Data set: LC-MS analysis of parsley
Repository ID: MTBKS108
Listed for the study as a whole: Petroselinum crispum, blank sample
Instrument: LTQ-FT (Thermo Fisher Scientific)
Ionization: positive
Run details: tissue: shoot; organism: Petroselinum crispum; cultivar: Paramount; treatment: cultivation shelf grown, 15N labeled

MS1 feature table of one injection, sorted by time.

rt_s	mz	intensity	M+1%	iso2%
3120	446.1676	5.7e4	9	-
3120	393.1197	2.2e4	-	-
3120	411.1304	1.9e4	-	-
3120	1077.2603	1.6e4	44	15
3120	467.0971	1.5e4	19	-
3123	483.1363	1.2e5	11	-
3123	643.2190	1.5e4	29	-
3125	656.3158	3.1e4	17	-
3125	639.2889	1.7e4	18	-
3127	637.1802	1.6e4	-	-
3129	582.2394	1.7e4	-	-
3132	823.3024	3.0e4	31	8
3137	641.1540	6.6e4	20	-
3142	921.3096	1.8e4	50	-
3144	723.1806	5.1e4	23	-
3151	637.1792	1.2e5	17	2
3154	641.2683	7.3e4	21	3
3154	439.2239	2.1e4	13	-
3156	783.2383	7.7e4	27	5
3156	720.1936	5.9e4	59	-
3156	751.2478	5.6e4	23	5
3156	658.2949	3.8e4	21	-
3156	444.1517	2.8e4	-	-
3156	427.1252	1.8e4	11	-
3161	466.2662	1.1e5	11	-
3161	473.2401	2.0e4	-	-
3163	865.3549	2.4e4	29	-
3166	483.1363	3.6e4	9	-
3166	627.2889	3.3e4	19	-
3166	497.2037	2.7e4	17	-
3168	721.2378	2.2e4	29	-
3168	644.3157	2.1e4	19	-
3168	455.1567	1.9e4	14	-
3168	857.2197	1.8e4	38	-
3168	632.2947	1.6e4	20	-
3171	637.2470	2.9e4	22	-
3173	851.2650	6.0e4	22	7
3173	681.2732	3.4e4	24	-
3173	207.1596	1.8e4	-	-
3176	995.3829	2.0e4	44	12
3178	651.2613	9.4e4	25	3
3178	633.2520	1.7e4	32	-
3181	1111.8206	7.8e4	199	-
3181	667.2576	1.9e4	30	-
3181	650.2683	1.8e4	-	-
3183	1112.0691	1.3e5	98	-
3183	890.2569	4.5e4	-	-
3183	890.4578	3.5e4	-	-
3183	889.6577	3.4e4	30	-
3183	514.2881	2.8e4	10	-
3183	1111.5723	2.4e4	-	-
3186	890.0566	7.0e4	-	-
3186	889.8569	5.6e4	10	-
3188	827.2082	6.5e4	20	4
3188	608.3671	3.7e4	14	-
3191	442.2663	6.6e4	12	-
3191	541.2118	4.3e4	18	-
3193	479.1565	1.1e5	14	-
3193	592.2989	4.0e4	17	-
3193	573.3295	2.5e4	22	-
3193	469.1358	1.7e4	17	-
3196	665.2781	2.4e4	31	-
3198	721.2376	1.7e4	24	-
3203	411.0936	1.2e5	13	-
3203	575.1420	4.7e4	17	-
3203	592.1688	2.7e4	18	-
3203	489.1987	1.6e4	17	-
3206	653.2468	2.2e4	22	-
3211	865.3542	1.1e5	28	5
3213	879.2972	1.2e5	28	6
3213	797.1976	9.2e4	26	5
3215	623.2679	5.9e4	21	-
3215	456.2822	3.2e4	13	-
3222	331.1223	1.8e4	16	-
3222	690.2026	1.4e4	71	-
3225	807.2023	1.2e5	37	9
3225	861.1591	1.6e4	35	11
3227	665.2790	8.5e4	21	-
3229	763.2131	2.3e4	28	-
3232	995.3812	8.5e4	34	6
3232	514.2879	5.5e4	18	-
3232	635.2000	3.3e4	19	-
3234	653.3407	2.1e4	20	-
3236	801.2283	5.3e4	26	5
3239	653.2779	1.7e4	21	-
3244	683.2885	1.6e4	37	-
3248	509.2033	1.1e5	17	2
3248	526.2298	9.8e4	19	-
3248	547.1598	2.9e4	17	-
3248	309.1340	2.9e4	10	-
3248	879.2969	2.3e4	32	12
3253	476.1797	6.2e4	43	-
3256	1023.3390	8.8e4	30	7
3256	1027.3147	3.5e4	33	9
3258	490.1724	1.0e5	16	-
3260	685.1795	4.2e4	22	-
3265	664.2809	5.3e4	-	-
3265	681.2726	2.4e4	26	-
3268	679.2570	7.9e4	29	-
3268	375.1346	2.9e4	13	-
3268	1083.4353	1.6e4	53	17
3272	581.2614	5.2e4	18	-
3275	477.2116	1.6e4	14	-
3282	563.1415	6.6e4	19	-
3287	549.2327	1.2e5	16	3
3287	533.2587	9.9e4	13	-
3287	733.2011	6.6e4	69	-
3289	1005.2732	7.1e4	33	7
3289	556.3355	1.7e4	-	-
3292	635.2199	4.4e4	-	-
3292	655.1468	2.0e4	28	-
3294	525.2249	1.3e5	16	-
3296	797.1982	1.5e4	46	-
3298	655.1693	9.7e4	16	4
3300	541.1371	1.8e4	-	-
3303	953.2430	9.8e4	31	9
3303	471.1518	8.5e4	10	-
3303	1175.3346	5.1e4	46	14
3303	585.2423	4.6e4	19	-
3303	1135.3216	4.2e4	29	10
3303	847.2358	2.8e4	27	-
3303	1011.2860	2.2e4	49	18
3305	559.1300	9.3e4	-	-
3305	559.1134	3.0e4	31	-
3305	395.0817	1.8e4	19	-
3307	586.1075	4.0e4	42	-
3307	583.1058	3.2e4	-	-
3307	612.0596	3.0e4	26	-
3307	436.1259	2.9e4	18	-
3307	604.2061	1.6e4	27	-
3307	377.0883	1.4e4	-	-
3309	654.0941	7.4e4	19	6
3309	395.0901	5.3e4	22	-
3309	831.2403	4.8e4	27	7
3312	1134.3172	1.1e5	-	-
3312	581.1297	6.4e4	17	-
3312	578.1803	3.1e4	12	-
3312	560.1338	3.0e4	-	-
3312	578.1216	2.0e4	47	-
3314	1141.3536	1.5e4	93	29
3316	456.2821	3.7e4	18	-
3316	647.2677	2.8e4	26	-
3320	490.1726	1.1e5	15	4
3320	309.0978	3.3e4	-	-
3323	679.2574	8.9e4	21	-
3325	665.2781	1.2e5	30	-
3327	528.3032	1.3e5	18	-
3327	549.2332	3.3e4	12	-
3327	787.2127	2.5e4	28	-
3327	533.2593	1.6e4	17	-
3330	491.2357	2.3e4	-	-
3330	1203.3909	1.5e4	46	-
3332	634.2698	6.7e4	-	-
3332	651.2619	3.4e4	20	-
3335	831.2404	4.2e4	22	-
3337	418.2094	6.0e4	-	-
3339	271.0821	7.0e4	-	-
3339	671.1100	5.1e4	17	-
3339	670.1032	4.1e4	-	-
3342	644.1511	1.1e5	58	-
3344	291.0875	3.4e4	-	-
3344	636.1651	2.9e4	55	-
3344	613.8766	1.5e4	-	-
3346	473.1573	4.3e4	-	-
3346	952.2459	3.3e4	85	-
3346	1271.3425	2.3e4	55	20
3346	587.2601	1.7e4	-	-
3346	1286.3028	1.5e4	100	63
3348	923.2903	1.3e5	34	7
3348	723.2189	4.6e4	33	-
3348	307.1036	3.8e4	-	-
3348	289.0929	2.9e4	-	-
3348	905.3156	2.0e4	37	-
3348	581.5595	1.8e4	-	-
3348	526.1747	1.6e4	-	-
3348	690.5976	1.5e4	-	-
3348	649.9758	1.5e4	-	-
3351	761.2348	5.6e4	29	-
3351	887.2686	4.8e4	34	11
3351	640.1766	2.4e4	-	-
3351	634.2349	1.7e4	24	-
3351	678.2445	1.6e4	-	-
3352	662.2488	1.3e5	24	4
3352	417.1203	4.2e4	18	-
3352	634.1963	3.8e4	38	-
3352	741.2292	3.8e4	37	-
3352	905.2241	3.5e4	58	19
3352	905.2374	3.0e4	66	22
3352	1357.4288	2.4e4	86	-
3352	471.1283	2.2e4	25	-
3352	634.1751	1.8e4	33	-
3352	1106.3617	1.7e4	54	-
3352	1233.2776	1.5e4	74	31
3354	617.1699	7.3e4	29	6
3354	648.2331	6.4e4	25	-
3354	414.1129	5.0e4	-	-
3354	291.0873	3.8e4	-	-
3354	454.1540	1.8e4	-	-
3356	599.1796	8.5e4	22	-
3356	649.2170	6.4e4	35	-
3356	1299.3776	4.5e4	59	22
3356	681.2750	2.8e4	30	-
3356	615.1284	1.7e4	70	-
3359	865.2467	1.2e5	30	7
3359	397.1026	6.2e4	-	-
3359	665.1751	5.2e4	29	-
3359	683.1864	4.6e4	25	-
3359	829.2256	4.0e4	-	-
3359	395.0815	3.8e4	-	-
3359	847.1881	3.3e4	45	-
3359	847.2050	3.2e4	40	-
3359	1175.2446	2.1e4	49	24
3359	847.2673	1.9e4	-	-
3359	1175.2735	1.6e4	-	-
3361	1241.3309	1.1e5	41	16
3361	681.3008	4.7e4	39	-
3361	1011.2184	1.9e4	66	-
3361	1213.2937	1.5e4	62	-
3361	1405.3905	1.5e4	84	-
3363	519.1164	7.6e4	21	-
3363	703.1919	4.8e4	31	-
3363	576.1537	3.7e4	-	-
3363	576.1390	1.4e4	-	-
3364	395.0811	1.1e5	-	-
3364	147.0442	1.7e4	-	-
3366	437.1292	8.9e4	9	-
3366	479.1576	4.4e4	24	-
3366	962.2379	3.5e4	-	-
3366	843.0914	2.8e4	-	-
3366	673.2177	2.1e4	-	-
3366	613.8674	1.9e4	-	-
3366	677.0187	1.6e4	-	-
3366	552.4813	1.4e4	-	-
3368	490.1735	9.2e4	19	-
3368	413.1008	7.7e4	-	-
3368	1048.3180	4.3e4	50	20
3368	936.2366	3.6e4	27	-
3368	964.8186	3.3e4	-	-
3368	413.1168	3.3e4	-	-
3368	415.1136	3.0e4	-	-
3368	613.8519	2.9e4	-	-
3368	562.9500	2.8e4	-	-
3368	750.2002	2.5e4	-	-
3368	789.2361	2.3e4	-	-
3368	690.5811	2.3e4	-	-
3368	561.1935	2.3e4	-	-
3368	959.6708	2.3e4	-	-
3368	614.7375	2.3e4	-	-
3368	747.0844	2.2e4	-	-
3368	967.4131	2.2e4	-	-
3368	675.7469	1.8e4	-	-
3368	748.6391	1.8e4	-	-
3368	520.7130	1.6e4	-	-
3368	502.2493	1.6e4	-	-
3368	736.6164	1.6e4	-	-
3368	582.1339	1.6e4	-	-
3368	687.1765	1.5e4	-	-
3370	953.1835	2.9e4	50	21
3370	581.5467	2.6e4	-	-
3370	1121.3070	2.4e4	-	-
3370	552.4684	2.2e4	-	-
3370	589.1227	2.1e4	-	-
3370	395.0254	2.0e4	-	-
3370	480.4121	1.9e4	-	-
3370	612.6437	1.8e4	-	-
3370	789.2546	1.5e4	-	-
3372	395.0808	1.2e5	22	-
3372	643.2178	7.4e4	31	-
3372	1348.3468	5.4e4	-	-
3372	608.1372	4.3e4	-	-
3372	526.1598	2.4e4	-	-
3372	753.1738	2.0e4	38	-
3372	1186.3054	2.0e4	-	-
3372	1118.1698	2.0e4	-	-
3372	562.0703	1.9e4	-	-
3372	560.3195	1.7e4	-	-
3375	789.1607	1.0e5	49	13
3375	789.2203	7.3e4	30	7
3375	359.0778	7.0e4	21	-
3375	576.1578	5.1e4	26	-
3375	705.1869	3.4e4	47	-
3375	517.7155	3.4e4	-	-
3375	629.2024	2.9e4	31	-
3375	519.2099	2.5e4	-	-
3375	1124.1032	2.3e4	-	-
3375	1120.6022	2.3e4	-	-
3375	576.1896	2.2e4	26	-
3375	576.1400	2.1e4	-	-
3375	581.5293	2.1e4	-	-
3375	1184.2527	2.1e4	-	-
3375	563.8322	2.1e4	-	-
3375	1127.6265	1.9e4	-	-
3375	436.1164	1.9e4	-	-
3375	1201.3035	1.9e4	-	-
3375	541.1204	1.9e4	32	-
3375	552.4583	1.8e4	-	-
3375	971.2555	1.8e4	51	-
3375	414.1047	1.7e4	-	-
3375	1122.3499	1.6e4	-	-
3375	620.2009	1.6e4	-	-
3375	1183.1970	1.6e4	68	-
3377	935.2336	6.6e4	-	-
3377	413.0918	2.8e4	-	-
3377	395.1683	2.1e4	-	-
3377	613.8315	1.9e4	-	-
3377	649.9462	1.8e4	-	-
3377	807.1750	1.8e4	-	-
3377	480.4011	1.7e4	-	-
3377	1183.2275	1.7e4	48	-
3379	590.1911	1.1e5	23	-
3379	437.1296	1.1e5	7	-
3379	1347.3437	8.6e4	-	-
3379	1117.2373	4.6e4	65	-
3379	953.2019	2.4e4	56	-
3379	526.1458	1.5e4	-	-
3381	792.2022	1.0e5	13	-
3381	396.0940	8.3e4	-	-
3381	1117.1656	3.2e4	-	-
3381	830.2216	2.7e4	-	-
3381	264.2333	2.4e4	-	-
3381	690.5705	2.3e4	-	-
3381	526.1521	2.0e4	-	-
3381	1118.3531	2.0e4	26	-
3381	1137.3314	2.0e4	36	-
3383	1117.2086	6.0e4	63	23
3383	1139.2772	3.8e4	-	-
3383	378.0919	3.6e4	-	-
3383	613.8432	3.2e4	-	-
3383	581.5383	2.7e4	-	-
3383	790.1324	2.6e4	-	-
3383	552.4627	2.4e4	-	-
3383	649.9558	2.3e4	-	-
3383	480.4060	2.0e4	-	-
3383	576.1407	2.0e4	-	-
3383	1001.2322	1.9e4	-	-
3383	1381.0854	1.7e4	-	-
3383	736.6063	1.6e4	-	-
3383	409.2367	1.6e4	-	-
3383	441.9755	1.5e4	-	-
3385	771.1828	9.9e4	43	-
3386	1349.3554	2.0e4	-	-
3388	613.8250	2.6e4	-	-
3388	690.5546	2.3e4	-	-
3388	581.5196	2.3e4	-	-
3388	526.1385	2.1e4	-	-
3388	552.4446	2.0e4	-	-
3388	649.9345	2.0e4	-	-
3390	1155.2503	7.7e4	43	16
3390	1140.2842	1.9e4	-	-
3392	578.1217	3.6e4	39	-
3392	1144.2564	2.6e4	113	-
3392	857.1937	2.4e4	68	-
3395	586.1076	7.7e4	42	-
3395	581.1302	7.0e4	-	-
3395	1193.4142	6.1e4	43	-
3395	865.1806	4.9e4	98	-
3395	1171.2097	1.9e4	48	-
3395	1170.2095	1.5e4	-	-
3397	654.0942	5.0e4	19	14
3397	721.2023	4.8e4	19	-
3397	634.2710	4.4e4	-	-
3397	612.0595	3.9e4	62	13
3397	583.1058	2.5e4	-	-
3397	589.2621	1.8e4	27	-
3401	665.2787	2.3e4	34	-
3403	667.2939	7.7e4	25	-
3413	751.2123	1.9e4	30	-
3415	465.1620	3.3e4	14	-
3415	589.1575	3.2e4	23	-
3415	801.2278	2.8e4	28	-
3415	576.2306	1.7e4	26	-
3417	425.1092	4.6e4	-	-
3425	663.2620	6.1e4	23	-
3427	803.2215	1.7e4	32	9
3427	596.2726	1.7e4	21	-
3432	456.2818	1.7e4	15	-
3432	324.2081	1.7e4	-	-
3437	857.2535	1.0e5	33	6
3440	681.1691	3.6e4	-	-
3440	503.1567	1.7e4	19	-
3445	835.2685	1.1e5	31	6
3445	608.3664	2.1e4	19	-
3448	632.2943	2.5e4	18	-
3448	515.2143	2.2e4	15	-
3453	863.2641	6.4e4	29	6
3453	605.2559	3.9e4	24	-
3453	634.2154	1.6e4	26	-
3453	533.1937	1.5e4	44	-
3455	617.1885	8.5e4	27	3
3458	247.0970	4.6e4	9	-
3460	819.2741	2.0e4	27	14
3463	665.2409	9.3e4	26	-
3467	962.3119	9.0e4	35	6
3467	511.1019	7.0e4	13	3
3467	495.1277	2.8e4	19	-
3467	983.2431	1.6e4	41	-
3470	473.1456	6.0e4	15	3
3470	526.0575	2.2e4	23	-
3477	801.2281	3.5e4	30	-
3480	596.2730	1.9e4	26	-
